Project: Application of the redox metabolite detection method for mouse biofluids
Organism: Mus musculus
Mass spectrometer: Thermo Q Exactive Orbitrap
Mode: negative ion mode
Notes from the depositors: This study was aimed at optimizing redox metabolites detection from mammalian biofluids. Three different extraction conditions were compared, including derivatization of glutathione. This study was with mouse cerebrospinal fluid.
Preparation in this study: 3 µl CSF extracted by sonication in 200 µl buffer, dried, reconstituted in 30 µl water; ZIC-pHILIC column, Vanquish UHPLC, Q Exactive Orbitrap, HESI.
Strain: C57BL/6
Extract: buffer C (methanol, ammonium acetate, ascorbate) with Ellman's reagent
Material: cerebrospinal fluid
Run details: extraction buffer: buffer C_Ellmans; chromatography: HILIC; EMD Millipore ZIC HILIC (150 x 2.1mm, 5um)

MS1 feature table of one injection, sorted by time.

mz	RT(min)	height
396.998	9.18	5.8e5
197.007	9.18	5.6e5
199.170	9.18	4.8e5
227.202	9.18	4.5e5
375.014	9.18	2.4e5
253.217	9.18	2.2e5
124.007	9.20	9.9e5
182.009	9.20	5.0e5
437.020	9.20	3.1e5
339.201	9.20	2.4e5
228.205	9.20	2.2e5
297.047	9.20	2.1e5
557.058	9.20	1.7e5
373.029	9.20	1.6e5
369.057	9.20	1.5e5
376.005	9.20	1.4e5
83.014	9.25	4.2e5
350.050	9.25	3.2e5
533.059	9.25	1.6e5
332.063	9.25	1.2e5
394.938	9.27	1.1e5
394.944	9.27	8.0e4
229.977	9.28	8.4e5
76.970	9.28	3.3e5
127.051	9.28	2.4e5
276.987	9.28	2.2e5
264.160	9.28	1.5e5
539.025	9.28	1.3e5
426.937	9.30	7.9e5
260.992	9.30	4.5e5
309.019	9.30	4.4e5
229.986	9.30	2.8e5
311.169	9.30	2.4e5
376.041	9.30	2.2e5
321.985	9.30	2.0e5
350.976	9.30	1.7e5
362.993	9.30	1.4e5
267.233	9.30	9.4e4
138.020	9.33	9.2e5
128.035	9.33	5.4e5
